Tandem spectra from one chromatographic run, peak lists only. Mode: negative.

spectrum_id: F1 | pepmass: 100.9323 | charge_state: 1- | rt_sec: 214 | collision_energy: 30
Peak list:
(99.9246 : 673),(100.9324 : 1000)

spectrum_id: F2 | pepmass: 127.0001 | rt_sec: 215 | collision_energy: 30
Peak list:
(83.9336 : 1000),(104.4975 : 935),(106.3629 : 947),(121.3073 : 927)

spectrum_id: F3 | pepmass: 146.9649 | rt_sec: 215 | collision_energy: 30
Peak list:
(70.0250 : 847),(75.0446 : 836),(75.0521 : 676),(77.0775 : 794),(79.0245 : 725),(89.1139 : 745),(89.8844 : 748),(91.0737 : 670)
(94.9072 : 792),(96.0424 : 1000),(102.9527 : 711),(107.0493 : 697),(107.9823 : 716),(109.8646 : 903),(111.0907 : 758),(132.9472 : 651)
(145.0515 : 612)

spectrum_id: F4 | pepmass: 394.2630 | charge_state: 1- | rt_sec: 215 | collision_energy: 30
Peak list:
(82.8123 : 1000),(102.8632 : 868),(108.1241 : 976),(121.5242 : 871),(206.4290 : 917),(381.8925 : 957)

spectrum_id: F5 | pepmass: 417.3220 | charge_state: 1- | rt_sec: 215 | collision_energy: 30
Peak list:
(173.8649 : 654),(199.8895 : 719),(220.2014 : 1000),(324.9299 : 565),(350.9221 : 582),(375.6912 : 610),(397.8022 : 629)

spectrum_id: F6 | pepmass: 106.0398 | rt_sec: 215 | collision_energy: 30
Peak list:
(73.1146 : 24),(106.0398 : 1000)

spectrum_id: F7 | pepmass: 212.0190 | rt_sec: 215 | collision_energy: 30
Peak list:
(92.0493 : 254),(134.0272 : 53),(136.0427 : 219),(141.0006 : 290),(146.0965 : 416),(148.1122 : 1000),(156.0115 : 191)

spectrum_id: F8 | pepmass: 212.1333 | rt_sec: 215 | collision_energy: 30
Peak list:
(92.0493 : 276),(134.0270 : 80),(136.0425 : 194),(141.0005 : 297),(146.0965 : 450),(148.1122 : 1000),(156.0115 : 196)

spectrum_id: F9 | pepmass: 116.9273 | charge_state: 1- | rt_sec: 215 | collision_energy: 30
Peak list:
(90.0085 : 19),(99.9246 : 225),(116.9272 : 1000)

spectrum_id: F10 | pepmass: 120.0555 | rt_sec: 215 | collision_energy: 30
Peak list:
(103.1976 : 48),(108.9828 : 59),(120.0555 : 1000)

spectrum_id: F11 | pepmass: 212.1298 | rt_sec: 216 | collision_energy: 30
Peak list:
(92.0493 : 316),(136.0427 : 221),(141.0005 : 316),(146.0964 : 455),(148.1121 : 1000),(156.0114 : 228)

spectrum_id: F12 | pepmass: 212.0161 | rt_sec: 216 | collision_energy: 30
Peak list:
(92.0493 : 279),(136.0428 : 232),(141.0005 : 323),(146.0965 : 477),(148.1122 : 1000),(156.0117 : 189)

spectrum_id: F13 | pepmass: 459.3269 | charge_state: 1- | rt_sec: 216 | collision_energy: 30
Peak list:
(114.8373 : 7),(330.7575 : 6),(363.0198 : 7),(403.2667 : 8),(459.3270 : 1000)

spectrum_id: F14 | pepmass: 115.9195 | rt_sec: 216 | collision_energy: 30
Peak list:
(89.0133 : 414),(99.9246 : 129),(115.9195 : 1000)

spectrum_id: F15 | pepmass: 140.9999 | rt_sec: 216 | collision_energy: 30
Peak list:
(70.8911 : 925),(120.9920 : 1000),(132.1395 : 977)

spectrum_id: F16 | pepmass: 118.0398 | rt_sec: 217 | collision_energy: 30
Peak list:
(91.0289 : 738),(100.9248 : 503),(118.0385 : 1000)

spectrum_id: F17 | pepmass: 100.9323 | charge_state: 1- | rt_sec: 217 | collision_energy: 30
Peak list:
(83.9297 : 6),(100.9323 : 1000)

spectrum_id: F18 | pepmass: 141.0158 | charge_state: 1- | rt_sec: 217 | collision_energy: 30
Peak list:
(90.7535 : 572),(141.0196 : 1000)

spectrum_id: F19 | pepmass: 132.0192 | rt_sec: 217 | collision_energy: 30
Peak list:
(77.0133 : 1000),(91.0286 : 591),(106.0384 : 301),(132.0202 : 383)

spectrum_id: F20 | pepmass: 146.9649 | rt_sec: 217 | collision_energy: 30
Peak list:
(70.8820 : 689),(75.9591 : 788),(97.0797 : 776),(99.9251 : 803),(101.0709 : 761),(102.0559 : 820),(110.0589 : 904),(116.9724 : 859)
(121.0074 : 788),(129.9079 : 768),(141.1237 : 1000),(144.8566 : 804)

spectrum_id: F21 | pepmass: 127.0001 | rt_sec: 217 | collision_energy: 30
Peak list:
(113.6606 : 1000)

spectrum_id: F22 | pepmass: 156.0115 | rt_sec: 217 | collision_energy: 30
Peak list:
(79.9800 : 18),(92.0493 : 351),(101.0129 : 14),(129.0443 : 19),(156.0115 : 1000)

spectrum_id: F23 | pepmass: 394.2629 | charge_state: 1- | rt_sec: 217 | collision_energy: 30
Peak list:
(73.4194 : 753),(95.5354 : 637),(99.3806 : 624),(220.6953 : 1000),(277.6617 : 809),(311.4417 : 766)

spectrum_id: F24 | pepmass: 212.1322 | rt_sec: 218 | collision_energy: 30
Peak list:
(92.0493 : 316),(134.0268 : 61),(136.0426 : 217),(141.0004 : 321),(146.0965 : 455),(148.1122 : 1000),(156.0114 : 211)

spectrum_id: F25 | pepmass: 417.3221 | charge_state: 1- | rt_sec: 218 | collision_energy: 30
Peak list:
(71.5277 : 546),(79.4519 : 558),(86.3084 : 523),(89.8352 : 520),(101.0151 : 724),(129.6519 : 571),(138.2192 : 648),(154.8482 : 601)
(220.1955 : 1000)

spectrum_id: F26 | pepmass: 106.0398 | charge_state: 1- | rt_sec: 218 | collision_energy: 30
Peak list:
(79.0288 : 30),(106.0398 : 1000)

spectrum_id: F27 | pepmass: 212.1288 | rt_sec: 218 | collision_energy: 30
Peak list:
(92.0494 : 294),(134.0272 : 61),(136.0426 : 217),(141.0005 : 328),(146.0965 : 541),(148.1122 : 1000),(156.0115 : 210)

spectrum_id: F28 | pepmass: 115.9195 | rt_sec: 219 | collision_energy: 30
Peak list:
(89.0134 : 350),(99.9248 : 105),(115.9195 : 1000)

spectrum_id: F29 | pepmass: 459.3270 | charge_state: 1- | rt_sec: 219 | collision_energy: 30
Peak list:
(114.8382 : 6),(217.5844 : 10),(459.3271 : 1000)

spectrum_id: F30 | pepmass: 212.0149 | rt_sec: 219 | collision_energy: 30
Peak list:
(92.0493 : 295),(136.0426 : 203),(141.0005 : 279),(146.0964 : 431),(148.1122 : 1000),(156.0114 : 203)

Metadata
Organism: Homo sapiens
Mass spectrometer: Thermo Q Exactive HF hybrid Orbitrap
Study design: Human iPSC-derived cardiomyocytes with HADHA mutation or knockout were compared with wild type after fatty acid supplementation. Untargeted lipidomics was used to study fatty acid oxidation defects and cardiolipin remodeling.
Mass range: lowmz
Genotype: wild type
Method: reversed phase C18, negative mode
Material: iPSC-derived cardiomyocytes
Treatment: fatty acid supplementation
Time: 12 days
Study: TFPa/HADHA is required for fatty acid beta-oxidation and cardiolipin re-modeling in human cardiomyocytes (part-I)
